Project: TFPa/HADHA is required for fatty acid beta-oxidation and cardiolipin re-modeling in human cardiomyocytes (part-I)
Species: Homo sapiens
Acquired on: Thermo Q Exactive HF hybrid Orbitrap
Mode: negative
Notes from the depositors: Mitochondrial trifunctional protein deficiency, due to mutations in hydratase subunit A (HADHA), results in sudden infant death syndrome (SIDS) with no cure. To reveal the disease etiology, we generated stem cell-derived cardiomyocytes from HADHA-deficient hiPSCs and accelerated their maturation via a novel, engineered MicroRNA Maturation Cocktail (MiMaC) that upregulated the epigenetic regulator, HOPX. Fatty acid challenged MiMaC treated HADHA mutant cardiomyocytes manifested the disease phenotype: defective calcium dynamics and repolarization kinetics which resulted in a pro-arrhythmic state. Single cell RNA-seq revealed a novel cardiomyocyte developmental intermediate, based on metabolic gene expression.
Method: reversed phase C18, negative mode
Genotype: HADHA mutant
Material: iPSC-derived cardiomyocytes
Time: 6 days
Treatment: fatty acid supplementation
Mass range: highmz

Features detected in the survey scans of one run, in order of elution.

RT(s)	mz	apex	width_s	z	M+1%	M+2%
397	1651.2481	2.7e4	5	-	-	-
397	1649.2562	2.5e4	2	-	-	-
397	1691.3154	2.4e4	3	-	-	-
397	1692.2904	2.0e4	2	-	-	-
397	1657.3059	1.8e4	3	-	-	-
397	1627.2217	2.5e4	3	1	76	-
397	1665.3084	2.5e4	3	-	-	-
397	1693.2776	2.2e4	2	1	82	52
397	1652.2341	2.1e4	4	1	101	-
397	1571.2204	2.2e4	3	-	-	-
397	1556.2872	1.9e4	3	1	110	43
397	1600.2026	1.8e4	2	-	-	-
397	1436.2046	3.3e4	2	1	80	43
399	1597.2371	1.7e4	7	-	-	-
402	1563.1963	1.8e4	3	1	58	-
402	1562.1907	1.8e4	3	-	-	-
405	1568.1586	2.1e4	3	1	93	-
406	1546.1796	2.7e4	4	-	-	-
407	1547.1829	2.5e4	4	1	52	-
407	1587.2779	1.8e4	4	-	-	-
407	1277.1029	9.4e4	8	1	118	-
407	1606.2584	2.3e4	3	1	126	-
407	1634.1267	2.3e4	3	1	92	107
407	1283.0982	1.9e4	8	-	-	-
407	1658.1653	1.7e4	3	1	102	-
407	1205.0640	7.9e4	3	1	114	-
407	1556.1899	1.1e5	3	1	36	-
408	1427.1264	5.2e4	5	1	110	-
408	1622.2584	2.5e4	3	1	100	-
408	1655.2571	1.8e4	3	1	59	30
408	1583.2739	4.1e4	4	-	-	-
408	1625.1610	2.8e4	4	-	-	-
408	1608.2783	2.7e4	5	1	80	34
408	1682.1312	2.0e4	5	1	116	91
408	1580.1991	1.0e5	4	1	93	-
408	1666.1741	9.9e4	4	-	-	-
408	1642.1304	8.9e4	4	1	96	88
408	1668.1662	8.1e4	4	-	-	-
408	1423.9081	7.2e4	4	1	85	-
408	1670.1552	7.0e4	4	1	61	20
408	1602.1803	6.5e4	4	1	101	-
408	1660.1582	5.6e4	4	1	105	63
408	1652.1490	3.6e4	3	1	87	-
408	1282.0988	3.2e4	9	-	-	-
408	1409.8902	3.1e4	4	1	82	43
408	1646.1404	3.0e4	4	1	161	-
408	1675.2724	2.9e4	4	1	74	99
408	1340.0636	2.8e4	5	-	-	-
408	1748.1741	2.2e4	4	1	94	-
408	1672.2694	5.5e4	3	-	-	-
408	1742.1606	2.7e4	4	-	-	-
408	1290.8813	2.5e4	4	1	52	25
408	1735.1544	2.2e4	4	-	-	-
409	1667.1773	9.7e4	4	-	-	-
409	1569.2734	5.5e4	3	1	95	45
409	1429.1265	4.3e4	5	1	65	50
409	1610.1831	2.7e4	3	1	86	53
409	1425.9127	2.7e4	4	-	-	-
409	1540.1664	1.7e4	4	-	-	-
409	1669.1536	9.5e4	4	-	-	-
409	1673.2753	5.8e4	3	1	64	-
409	1645.1369	5.0e4	5	-	-	-
409	1400.1795	4.7e4	3	1	103	50
409	1582.2124	3.8e4	2	-	-	-
409	1604.1890	3.7e4	4	-	-	-
409	1624.1539	2.7e4	4	-	-	-
409	1649.2523	2.4e4	5	1	105	96
409	1337.0690	2.3e4	5	1	132	-
409	1426.8854	2.2e4	4	-	-	-
409	1349.9038	2.0e4	4	-	-	-
409	1600.1419	2.0e4	4	1	99	-
409	1341.0651	1.8e4	5	-	-	-
409	1570.1526	1.8e4	6	-	-	-
409	1367.1577	1.7e4	5	1	83	-
409	1289.8772	3.2e4	4	-	-	-
409	1743.1630	2.9e4	4	1	62	-
409	1706.1614	2.6e4	4	1	97	-
409	1734.1535	2.2e4	4	-	-	-
410	1582.1845	2.4e4	2	-	-	-
410	1653.1717	2.0e4	1	-	-	-
410	1479.8937	8.3e4	4	-	-	-
410	1236.1464	5.6e4	3	1	111	79
410	1235.1459	4.4e4	3	-	-	-
410	1646.2611	4.0e4	3	1	89	73
410	1481.9048	3.4e4	4	-	-	-
410	1626.1714	2.4e4	4	1	61	44
410	1605.1961	2.2e4	4	-	-	-
410	1451.8626	5.4e4	4	-	-	-
410	1468.8866	2.2e4	4	-	-	-
411	1452.8659	4.0e4	4	1	66	-
411	1482.8706	2.6e4	4	1	96	-
411	1405.8568	9.3e4	4	1	83	47
411	1480.8987	7.5e4	4	-	-	-
411	1455.8520	6.9e4	3	1	79	71
411	1359.8490	4.8e4	4	1	82	-
411	1395.8272	4.2e4	4	1	83	-
411	1501.8793	3.7e4	3	1	63	31
411	1487.8622	2.7e4	4	1	83	53
411	1378.8499	2.6e4	4	1	32	-
411	1441.8426	2.7e4	4	-	-	-
412	1442.8454	2.1e4	4	-	-	-
412	1431.8023	2.0e4	3	-	-	-
415	1235.1485	5.3e4	3	1	109	-
416	1239.1461	3.0e4	3	1	61	29
422	1262.7995	4.0e4	4	1	65	29
422	1298.7984	2.1e4	4	1	67	30
422	1276.8166	5.6e4	4	1	70	27
422	1216.7942	3.5e4	4	1	66	-
422	1252.7737	1.8e4	4	1	77	-
424	1349.1835	1.0e5	3	1	89	41
424	1220.1469	9.1e4	4	1	75	59
425	1536.1733	5.2e4	3	1	99	53
425	1595.1363	1.7e4	3	-	-	-
425	1514.1918	5.4e4	3	1	92	49
433	1714.4109	3.1e4	3	1	110	-
433	1571.2862	3.0e4	3	1	104	-
433	1681.3051	1.7e4	4	-	-	-
433	1700.4005	1.8e4	3	1	116	61
433	1716.4170	2.4e4	3	-	-	-
433	1776.3699	2.2e4	4	-	-	-
434	1597.3007	1.2e5	3	1	106	61
434	1666.3633	9.8e4	3	1	67	-
434	1758.3946	8.8e4	3	-	-	-
434	1773.3907	6.6e4	3	1	77	-
434	1824.3745	3.1e4	3	-	-	-
434	1348.1501	2.8e4	3	1	81	40
434	1679.3000	2.7e4	3	1	88	-
434	1655.2703	2.0e4	4	1	103	-
434	1717.3957	1.8e4	3	1	91	66
434	1266.1464	9.7e4	3	1	81	38
434	1770.4095	8.8e4	3	1	105	-
434	1748.3613	4.8e4	3	-	-	-
434	1743.3792	4.2e4	3	1	62	24
434	1840.3966	3.6e4	3	1	68	-
434	1751.3446	2.5e4	3	-	-	-
434	1713.3710	2.4e4	4	-	-	-
434	1628.3795	2.4e4	3	-	-	-
434	1793.3969	2.1e4	3	-	-	-
434	1779.3792	2.0e4	3	1	62	-
434	1828.3680	1.8e4	3	1	95	-
434	1756.3900	1.3e5	3	1	108	-
434	1772.4072	7.4e4	3	-	-	-
434	1749.3484	4.5e4	4	1	84	-
434	1838.3974	4.1e4	3	1	106	-
434	1746.3653	4.1e4	3	1	103	-
434	1825.3773	3.2e4	3	1	59	31
434	1543.2962	2.9e4	3	1	97	-
434	1668.3652	2.7e4	3	-	-	-
434	1794.3870	2.0e4	3	1	91	75
434	1852.4076	1.7e4	3	-	-	-
435	1664.3575	1.1e5	3	1	103	-
435	1742.3745	3.3e4	3	-	-	-
435	1775.3802	3.0e4	4	-	-	-
435	1710.3879	3.0e4	3	1	108	85
435	1855.3868	2.7e4	4	1	71	-
435	1629.3817	2.6e4	3	1	57	-
435	1792.3947	2.0e4	3	-	-	-
435	1278.1040	5.5e4	5	1	111	79
435	1759.3902	4.3e4	3	1	52	19
435	1277.1031	4.3e4	5	-	-	-
435	1725.3156	1.8e4	4	1	66	-
446	1366.9031	2.2e4	5	-	-	-
447	1365.8995	2.9e4	4	-	-	-
448	1330.2140	1.5e5	3	1	93	74
448	1354.2591	3.6e4	3	-	-	-
448	1294.2381	8.6e4	3	1	99	45
448	1355.2615	3.5e4	3	1	54	-
449	1269.2260	3.9e4	3	-	-	-
450	1304.1991	7.3e4	3	1	93	71
450	1268.2226	4.5e4	3	-	-	-
450	1278.1051	3.2e4	11	-	-	-
450	1281.1020	1.9e4	11	1	60	32
450	1270.2289	1.8e4	3	1	38	-
450	1362.3434	2.2e4	3	1	70	56
450	1341.8898	2.0e4	4	1	98	39
451	1319.2957	2.5e4	4	-	-	-
451	1437.3079	1.9e4	3	1	75	-
455	1367.9057	8.3e4	5	1	82	38
455	1389.8871	3.4e4	5	1	88	43
459	1395.9278	4.5e4	7	-	-	-
459	1416.9067	3.3e4	8	1	78	-
461	1393.9210	1.1e5	8	1	87	-
461	1415.9029	4.3e4	8	-	-	-
463	1217.1390	3.8e4	6	-	-	-
463	1218.1392	4.6e4	6	-	-	-
463	1220.1378	3.6e4	6	1	62	35
463	1248.2224	1.9e4	5	-	-	-
464	1493.9421	1.7e4	5	1	39	-
465	1470.9532	8.7e4	8	1	51	18
465	1491.9334	3.6e4	5	1	94	-
473	1344.9088	4.0e4	6	-	-	-
474	1343.9053	4.9e4	6	-	-	-
474	1407.9387	2.9e4	5	1	95	52
474	1345.9118	2.1e4	5	1	36	-
474	1509.3282	2.1e4	3	-	-	-
474	1365.8878	1.8e4	6	1	88	-
474	1511.3264	3.3e4	4	1	91	67
475	1510.3272	3.0e4	4	-	-	-
476	1442.9202	7.4e4	8	-	-	-
476	1434.9596	3.7e4	5	1	50	-
